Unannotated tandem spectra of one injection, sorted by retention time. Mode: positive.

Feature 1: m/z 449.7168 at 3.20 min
big peaks (> 30 %):
105.0333; 288.0853; 240.1017; 159.0934; 273.0627; 226.1174; 241.1034; 400.1823
mid-size peaks (10–30 %):
400.6817; 447.1601; 200.1361; 106.0360; 315.1464; 342.1703; 336.1563; 170.0556; 200.1005; 203.0727; 160.0919; 359.8721; 448.1561; 169.0912; 285.1103; 306.9586; 354.1789; 130.0688; 350.6602; 421.1995

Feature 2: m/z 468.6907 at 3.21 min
big peaks (> 30 %):
468.6899
mid-size peaks (10–30 %):
460.1767
small peaks (≤ 10 %):
130.0661; 454.6937; 304.0772; 404.1538; 446.1853; 451.6596; 398.1614; 376.6526; 460.6898; 459.6828; 300.0989; 410.1595; 461.7009; 389.1701; 447.2961; 209.1116; 413.1597; 446.6960; 448.8638; 455.6815; 466.1406; 245.1083; 363.1658; 381.6644; 187.0626; 368.1328

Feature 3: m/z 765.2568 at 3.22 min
big peaks (> 30 %):
701.2152
mid-size peaks (10–30 %):
702.2159; 581.1765; 703.2200; 439.2080; 483.2018; 207.0673
small peaks (≤ 10 %):
468.6945; 229.0845; 719.2285; 763.2089; 519.1707; 133.0604; 391.1851; 537.1824; 724.2455; 465.1910; 501.2340; 742.2490; 393.2128; 453.1921; 369.1349; 493.1621; 599.1901; 395.1940; 703.1006; 259.0511; 561.2328

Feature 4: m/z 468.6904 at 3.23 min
big peaks (> 30 %):
468.6894
mid-size peaks (10–30 %):
130.0650
small peaks (≤ 10 %):
460.1801; 466.1472; 310.1271; 454.7013; 419.6694; 460.6595; 317.0479; 193.0832; 219.1719; 395.1306; 226.0970; 246.9979; 261.0800; 264.0673; 203.0663; 221.0706; 344.1671; 105.0337; 122.0278; 282.0720; 377.2994; 254.0410; 309.3052; 408.1079; 322.1143; 446.1679

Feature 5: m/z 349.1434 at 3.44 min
big peaks (> 30 %):
349.1454
mid-size peaks (10–30 %):
321.1578; 177.0232; 113.1014; 301.1290; 202.1749; 269.9196; 278.8385; 161.0122; 237.0264; 332.1513; 287.9082
small peaks (≤ 10 %):
176.9403; 163.0777; 216.9770; 234.0472; 248.0880; 250.9445; 273.1016; 212.9148; 128.0706; 256.0201

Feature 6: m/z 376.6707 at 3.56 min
big peaks (> 30 %):
376.6700; 354.6559
mid-size peaks (10–30 %):
355.1572
small peaks (≤ 10 %):
340.6602; 367.6651; 272.1226; 355.6577; 160.0765; 253.1354; 220.1155; 336.8713; 237.0908; 140.1636; 225.1142; 243.1003; 341.1564; 271.0382; 332.1519; 308.0925; 317.0453; 354.3158; 319.9221; 224.1101; 307.1161; 309.1127; 312.9178; 345.6622; 156.0519

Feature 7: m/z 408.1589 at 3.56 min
big peaks (> 30 %):
408.1584
small peaks (≤ 10 %):
386.1429; 376.6717; 268.0591; 399.1518; 308.1416; 246.0734; 297.1917; 278.1158; 357.1243; 390.6562; 313.1481; 346.2488; 366.6808; 377.1513; 233.1026; 265.1082; 338.1418; 356.1336; 379.1468; 211.0836; 216.0401; 207.0639; 209.0362; 224.1800; 263.0722; 286.0501; 321.0915

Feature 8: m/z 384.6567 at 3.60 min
big peaks (> 30 %):
384.6554; 105.0354
mid-size peaks (10–30 %):
340.1295; 363.1425; 169.1395; 244.0859
small peaks (≤ 10 %):
190.0479; 224.0027; 307.0915; 214.0331; 176.0725; 367.2531; 144.0491; 276.8633; 363.6511; 219.0016; 336.1057; 242.2585; 283.1246; 308.0685; 215.0191; 266.0661; 172.1505; 177.9952; 240.1132; 303.0870; 177.0677; 106.0738

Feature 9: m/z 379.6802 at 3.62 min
big peaks (> 30 %):
377.1713; 377.6702; 355.1584
mid-size peaks (10–30 %):
355.6588; 105.0341; 356.6605
small peaks (≤ 10 %):
378.1748; 369.6780; 363.1720; 376.6686; 368.6705; 341.1611; 107.0499; 370.1729; 346.1497

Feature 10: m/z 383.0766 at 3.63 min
big peaks (> 30 %):
105.0333; 383.0730
small peaks (≤ 10 %):
282.1233

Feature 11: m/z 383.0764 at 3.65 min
big peaks (> 30 %):
105.0321; 383.0758
mid-size peaks (10–30 %):
313.1493
small peaks (≤ 10 %):
314.1500; 106.0359; 362.6552; 315.2099; 335.2713; 104.9463; 378.1594; 214.0939; 340.1278; 380.0657; 316.9148

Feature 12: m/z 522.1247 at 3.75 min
big peaks (> 30 %):
274.0714; 522.1234
mid-size peaks (10–30 %):
275.0780
small peaks (≤ 10 %):
507.4988; 231.0504

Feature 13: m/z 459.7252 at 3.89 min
big peaks (> 30 %):
459.7246
mid-size peaks (10–30 %):
445.7277
small peaks (≤ 10 %):
229.0826; 446.2336; 376.8983; 340.6670; 389.6874; 353.6664; 451.8074; 177.0744; 251.1004; 417.1022; 371.0064; 355.3641; 389.1832; 119.0555; 353.1455; 448.8393; 256.1000; 245.1341; 265.1137; 394.8557; 307.1588; 387.1260; 417.1577; 329.1344; 175.0917; 182.0664

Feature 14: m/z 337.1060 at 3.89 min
big peaks (> 30 %):
337.1042
mid-size peaks (10–30 %):
282.0902; 300.9041
small peaks (≤ 10 %):
288.9047; 308.0241; 305.1155; 135.1122; 306.0568; 227.9203; 86.0950; 165.0270; 197.0976; 243.1096; 294.9027; 175.0397; 297.8901; 165.0633; 243.9358; 244.0336; 277.9020; 291.8295; 318.3208; 227.0663; 242.9253; 173.0613; 191.0865; 203.1023; 217.0827

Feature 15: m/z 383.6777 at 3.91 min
big peaks (> 30 %):
383.6767
small peaks (≤ 10 %):
313.1364; 375.1757; 207.0603; 241.0929; 230.0896; 261.0962; 360.6719; 322.3778; 374.6633; 153.0114; 85.0744; 361.1711; 177.0556; 236.0334; 361.0520; 303.1620; 339.0476; 346.1293; 187.0738; 187.1229; 315.1262; 369.1682; 363.1516; 376.6639; 215.0659; 296.9001; 308.1236

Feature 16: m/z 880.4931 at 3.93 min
big peaks (> 30 %):
880.4950; 337.1862; 620.3765
mid-size peaks (10–30 %):
450.2740; 521.3060; 422.2761; 493.3123; 267.1541; 266.1546; 526.2688; 233.1398
small peaks (≤ 10 %):
309.1917; 326.2316; 243.1006; 710.3889; 569.3105; 261.1209; 781.4305; 364.0750; 597.3077; 621.3731; 229.0902; 768.4141; 234.1372; 599.1637; 642.7545; 167.1128; 620.1597

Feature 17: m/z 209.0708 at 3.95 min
big peaks (> 30 %):
97.9901; 209.0679; 175.0408; 201.0604; 162.0071; 125.9870
mid-size peaks (10–30 %):
116.0012; 184.9659; 185.0520; 154.9901; 157.0573; 172.0860; 197.7780; 194.0553; 193.9693; 191.0582; 84.9618; 159.0416; 174.9868; 176.9774; 187.0367; 194.9922; 157.0234; 161.1327; 188.0491; 133.0645; 189.0526; 200.0675

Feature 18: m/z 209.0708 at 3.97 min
big peaks (> 30 %):
176.0489; 195.0586; 189.0585; 125.9891; 185.0455; 201.0542; 162.0071; 131.9742; 184.9699; 97.9906; 102.9697; 143.9970; 166.0364; 174.9856; 194.0591; 201.0871; 156.9725; 186.0505; 199.1836; 182.0341; 84.9604; 154.9926; 197.0579; 159.0457; 187.2067; 151.9176; 175.0403; 115.9996

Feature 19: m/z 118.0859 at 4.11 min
big peaks (> 30 %):
118.0866
mid-size peaks (10–30 %):
117.1067; 117.0714; 116.9719

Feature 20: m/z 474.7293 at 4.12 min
big peaks (> 30 %):
474.7298
small peaks (≤ 10 %):
465.7192; 244.1017; 251.0647; 459.7241; 452.7316; 222.0955; 397.0023; 386.8570; 472.1772; 258.1094; 440.8038; 395.6908; 400.1935; 173.0245; 459.7516; 409.0069; 466.2548; 288.1178; 309.6937; 343.1781; 450.8583; 145.0727; 354.6601; 382.0672; 322.1509; 406.8676; 460.2335

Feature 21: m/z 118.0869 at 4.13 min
big peaks (> 30 %):
118.0858
mid-size peaks (10–30 %):
97.0146

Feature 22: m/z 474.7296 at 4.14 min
big peaks (> 30 %):
474.7311
small peaks (≤ 10 %):
466.2178; 296.1266; 229.0897; 459.7200; 461.2375; 467.7422; 136.0149; 227.0898; 213.0448; 467.3911; 251.0718; 207.0668; 465.7240; 221.9277; 468.2257; 259.1321; 414.1948; 472.2099; 353.6644; 215.1078; 397.2154; 266.1195; 413.1079; 343.1090; 468.2593; 311.1373; 427.7490

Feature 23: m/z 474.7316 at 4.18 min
big peaks (> 30 %):
474.7295
mid-size peaks (10–30 %):
472.2178
small peaks (≤ 10 %):
465.7251; 466.7308; 460.2042; 411.1968; 466.2321; 459.7296; 359.1677; 370.6781; 250.1266; 452.7277; 320.6617; 460.7455; 446.7328; 339.6701; 339.1353; 367.6951; 290.2034; 402.6558; 340.8951; 353.6526; 452.2255; 87.1189; 227.0772; 308.0937; 396.1636; 467.7312

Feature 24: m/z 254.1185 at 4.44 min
big peaks (> 30 %):
105.0331; 254.1211
mid-size peaks (10–30 %):
250.9416
small peaks (≤ 10 %):
239.9379; 135.0718; 233.9308; 247.9936; 241.9479; 233.2831; 235.0448; 155.0095; 189.0528; 248.9993; 106.0367; 187.0795; 191.0433; 234.9377; 245.1052; 78.0429; 111.9845; 172.0749; 230.0851; 232.9926

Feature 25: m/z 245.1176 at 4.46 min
big peaks (> 30 %):
245.1207; 189.0532
mid-size peaks (10–30 %):
187.0406; 229.0818; 228.0828; 229.0604; 191.0426; 210.0738; 145.0688; 159.0462; 165.0613; 202.0607; 169.0655; 233.0851
small peaks (≤ 10 %):
148.0466; 84.9617; 213.0989; 152.0627; 204.0645; 211.0757; 243.1060; 130.0710; 172.0842; 190.0606; 203.0602; 185.0611; 229.9446; 188.0744

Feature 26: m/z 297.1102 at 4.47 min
big peaks (> 30 %):
297.1104
small peaks (≤ 10 %):
175.0408; 208.0853; 273.0883; 211.0876; 212.1002; 138.9879; 253.0778; 249.1116; 243.0867; 234.9473; 255.0580; 184.0902; 209.0458; 100.0482; 262.8973; 178.0755; 257.2147; 230.9093; 126.9454; 212.9571; 231.0836; 227.0521; 230.9842; 248.9380; 281.0761; 285.1078; 237.9470

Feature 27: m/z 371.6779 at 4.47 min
big peaks (> 30 %):
371.6763
mid-size peaks (10–30 %):
340.6519; 349.6673
small peaks (≤ 10 %):
328.1531; 341.1704; 299.1455; 179.8257; 169.9814; 218.0587; 292.1286; 303.2371; 216.9696; 327.1624; 249.1156; 308.1516; 271.7628; 311.1938; 121.0968; 229.1067; 271.1113; 285.1318; 313.6614; 320.3623; 249.0661; 267.9140; 342.6562; 161.1394; 191.0575

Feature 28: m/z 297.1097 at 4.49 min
big peaks (> 30 %):
297.1108
small peaks (≤ 10 %):
250.9382; 266.9550; 105.0319; 277.9482; 273.0900; 180.1102; 226.9165; 292.7299; 204.1049; 136.0642; 288.0756; 197.1063; 274.0538; 126.9709; 271.0263; 271.9209; 175.0320; 190.9299; 260.1007; 124.9938; 131.0712; 264.0715; 267.0282; 211.9579; 218.1134; 249.0642; 237.0916

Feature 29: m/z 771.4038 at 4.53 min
big peaks (> 30 %):
771.4022
mid-size peaks (10–30 %):
472.2131; 658.3312; 454.2300; 753.4041; 373.1869
small peaks (≤ 10 %):
183.1135; 159.1095; 175.0434; 256.1526; 286.1389; 455.1955; 637.2951; 585.3185; 231.0606; 200.1390; 300.1641; 371.2469; 355.1764; 573.3201; 303.1133; 427.2245; 499.3150; 169.0981; 280.1268; 719.8355; 159.0921; 255.1485

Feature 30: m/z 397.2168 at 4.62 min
big peaks (> 30 %):
303.1375; 397.2157
mid-size peaks (10–30 %):
265.1604; 304.1435; 199.1155; 173.0970; 155.0878; 145.0673; 197.0974; 237.1370; 275.1482
small peaks (≤ 10 %):
289.1641; 200.1185; 159.0729; 219.0827; 213.1260; 223.1111; 211.1174; 287.1093; 235.1118; 375.0515; 121.0632; 198.1016; 204.0890; 247.1543; 171.0822; 319.0577; 183.0882

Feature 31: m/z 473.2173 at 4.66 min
big peaks (> 30 %):
473.2117; 161.0639; 471.1975
mid-size peaks (10–30 %):
321.1873; 95.0476; 411.2197; 245.0829; 243.1080; 438.2010; 111.0787; 197.1261; 213.0539; 351.1974; 156.0909; 335.1580; 175.0797; 241.1117; 263.1398; 347.2088; 195.1196; 428.2266; 203.0736; 177.0850; 83.0822; 147.0802; 423.9030; 431.0157; 456.4002

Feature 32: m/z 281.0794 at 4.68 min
big peaks (> 30 %):
281.0817
mid-size peaks (10–30 %):
105.0400; 272.0875; 244.8778; 279.2307; 245.9208
small peaks (≤ 10 %):
279.0662; 275.0228; 275.9455; 229.9860; 239.9377; 217.0912; 165.0356; 214.9917; 237.0048; 256.9819; 274.9874; 141.9899

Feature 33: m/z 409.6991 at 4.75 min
big peaks (> 30 %):
409.6985
mid-size peaks (10–30 %):
130.0650; 370.8711
small peaks (≤ 10 %):
305.0684; 400.6902; 323.1846; 346.9979; 354.9092; 361.9982; 366.1411; 378.1329; 379.1265; 195.0494; 370.0074; 395.7066; 307.1025; 331.0510; 132.0940; 398.9526; 267.0614; 273.0442; 305.1482; 345.1674; 326.0821; 331.1661; 360.1802; 406.8970; 301.1653

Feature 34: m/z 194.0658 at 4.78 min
big peaks (> 30 %):
171.0516; 180.0540; 162.0443
mid-size peaks (10–30 %):
185.0633; 170.0418; 152.0287; 135.0441; 177.9430; 137.0285; 184.0551; 183.0623; 180.0164; 145.0823; 155.0873; 170.9862; 136.0434; 176.0397
small peaks (≤ 10 %):
175.0509; 177.1235; 184.0151

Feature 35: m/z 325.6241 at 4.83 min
big peaks (> 30 %):
271.0937; 282.0933; 251.0926; 285.1127; 241.0613; 213.0604; 248.1311; 284.0938; 143.0884; 223.0853; 257.0750; 297.1166; 302.0830; 268.0994; 282.0573; 123.0797; 185.0581; 273.0675
mid-size peaks (10–30 %):
176.0182; 197.0719; 229.0814; 269.1156; 298.8407; 131.0881; 201.0389; 203.0361; 283.0904; 169.1001

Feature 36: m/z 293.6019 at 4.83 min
big peaks (> 30 %):
282.0920
mid-size peaks (10–30 %):
251.0685; 212.0686; 211.0293; 247.1071; 273.0809; 269.0764; 272.0997
small peaks (≤ 10 %):
181.1469; 142.0311; 233.0835; 279.0568; 259.1433; 213.0460; 246.0657; 196.1016; 206.7982; 251.0178; 251.1448; 229.0914; 228.0335; 285.1048; 149.0593; 191.0749; 193.0642; 268.0895; 284.7727; 187.1097

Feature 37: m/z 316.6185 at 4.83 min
big peaks (> 30 %):
282.0940
mid-size peaks (10–30 %):
294.1058
small peaks (≤ 10 %):
260.1028; 273.0895; 149.0598; 291.0945; 297.1500; 283.0960; 268.0919

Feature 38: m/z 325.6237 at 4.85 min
big peaks (> 30 %):
271.0991; 285.1141; 159.1175; 287.1302; 239.0697; 259.0944; 293.0866; 282.0931; 113.9661; 151.0106; 270.0645
mid-size peaks (10–30 %):
168.9966; 272.1118; 205.0495; 285.0524; 230.0735; 264.2269; 269.0841; 199.0901; 252.7979; 154.9938; 205.0676; 303.1063; 105.0713; 301.1021; 205.0893; 263.8090; 129.0730

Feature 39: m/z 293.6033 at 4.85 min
big peaks (> 30 %):
282.0940; 251.0726; 229.0895; 235.0268
mid-size peaks (10–30 %):
163.0675; 224.0911; 252.0678; 273.7961; 141.0686; 185.0584; 240.0805; 267.1512; 110.9788; 215.0756; 253.0863; 231.0551; 282.0456; 121.0301; 170.0766; 160.0291; 208.9116; 277.2151; 281.1134; 194.0840; 225.0442; 236.0538; 240.0300; 276.1920

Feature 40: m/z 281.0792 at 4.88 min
big peaks (> 30 %):
281.0829
small peaks (≤ 10 %):
234.0614; 123.0435; 269.9252; 134.9465; 241.0149; 279.0764; 211.9555; 260.9124; 240.9382; 243.1417; 234.9184; 228.9483; 243.0785; 191.1747; 202.9543; 256.0808; 205.0161; 136.9296

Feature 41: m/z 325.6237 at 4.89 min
big peaks (> 30 %):
271.0924; 290.0896; 285.1133; 272.1005; 297.1138; 282.1001; 239.0816; 259.9426
mid-size peaks (10–30 %):
219.0873; 280.9026; 299.9468; 287.9358; 298.1133; 213.0465; 269.1110; 142.1064; 149.1338; 212.0864; 255.0699; 262.0811; 286.1949; 176.0249; 176.0632; 236.0575; 95.0401; 211.0393; 256.0745; 259.0960

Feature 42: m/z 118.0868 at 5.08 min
big peaks (> 30 %):
118.0874
small peaks (≤ 10 %):
117.9576

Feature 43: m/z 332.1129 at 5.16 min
big peaks (> 30 %):
302.0641; 149.0580; 332.1089
mid-size peaks (10–30 %):
317.0900; 290.8983; 274.0597; 187.0439; 258.1611; 163.0368; 246.9358; 175.0615; 214.0664; 298.0402; 172.0260; 301.0135; 315.1620; 260.9702; 279.1440; 291.0511; 310.9226; 271.1388; 304.0716; 209.0142; 316.0615; 105.0359
small peaks (≤ 10 %):
91.0530; 256.0724; 308.9006

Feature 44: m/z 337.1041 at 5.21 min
big peaks (> 30 %):
337.1052
mid-size peaks (10–30 %):
296.0862; 271.0693
small peaks (≤ 10 %):
313.9291; 276.9163; 129.8232; 199.0636; 255.0361; 261.0647; 288.0219; 165.1261; 314.9370; 227.0846; 312.9277; 330.9288; 225.0966; 198.0723; 194.9862; 296.9462; 308.9110; 327.1646; 335.1238; 209.0958; 227.0532; 232.0139; 299.9101; 330.0678; 200.9317

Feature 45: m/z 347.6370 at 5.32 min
big peaks (> 30 %):
336.1278; 337.0055; 239.1139; 311.1050; 225.1103; 345.1348
mid-size peaks (10–30 %):
174.9847; 213.0515; 134.1053; 147.1033; 175.0352; 337.1666; 229.0844; 291.1144; 322.3966; 249.1586; 257.1536; 270.0735; 157.0154; 192.9879; 159.1118; 243.1718; 291.0744; 154.9766; 245.0836; 277.1007; 298.0389; 326.1512

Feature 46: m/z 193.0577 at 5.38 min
big peaks (> 30 %):
193.0588; 170.0386
mid-size peaks (10–30 %):
184.0640; 179.0479; 128.9495; 161.0393; 175.0489; 101.0242; 114.9738
small peaks (≤ 10 %):
184.0404; 168.0574; 180.0475; 182.0468; 128.0210; 137.9894; 172.0484; 170.0112; 182.1994; 169.0648; 169.9848; 133.0795; 153.0004; 152.9523; 159.0668

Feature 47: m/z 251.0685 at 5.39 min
big peaks (> 30 %):
251.0691
small peaks (≤ 10 %):
250.9719

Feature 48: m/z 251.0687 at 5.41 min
big peaks (> 30 %):
251.0683
small peaks (≤ 10 %):
250.9775

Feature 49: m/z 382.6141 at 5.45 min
big peaks (> 30 %):
371.1044; 266.0723; 257.0654; 275.0762; 303.0538; 380.1113
mid-size peaks (10–30 %):
229.0858; 285.0461; 362.1004
small peaks (≤ 10 %):
175.0398; 372.1095; 211.0758; 248.0623; 304.0553; 267.0689; 187.0424; 321.0649; 213.0567; 230.0852; 168.0569

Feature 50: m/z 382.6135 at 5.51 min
big peaks (> 30 %):
371.1043; 266.0704; 380.1095
mid-size peaks (10–30 %):
275.0746; 257.0661; 229.0873; 362.0998
small peaks (≤ 10 %):
372.1094; 303.0552; 285.0446; 211.0745; 381.1125

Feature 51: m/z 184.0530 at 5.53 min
big peaks (> 30 %):
170.0414; 161.0382; 179.0483
mid-size peaks (10–30 %):
159.9681; 184.0557; 182.0502; 154.0718; 171.0377; 155.0910
small peaks (≤ 10 %):
175.0390; 152.0295; 177.9818; 163.0568; 162.0436; 164.9830; 168.0600; 97.9718; 152.1998; 173.0500; 124.0258; 132.0331; 146.0356; 156.0873; 167.0102; 179.0170; 123.9459; 169.9203; 138.0402

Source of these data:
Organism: Citrus sinensis
Mass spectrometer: maXis 4G
Preparation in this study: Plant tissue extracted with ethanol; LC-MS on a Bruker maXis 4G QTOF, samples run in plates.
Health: Sick
Strain: Parson Brown
Material: Roots
Genotype: rootstock: Sour Orange
Hlb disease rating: 4.5
Data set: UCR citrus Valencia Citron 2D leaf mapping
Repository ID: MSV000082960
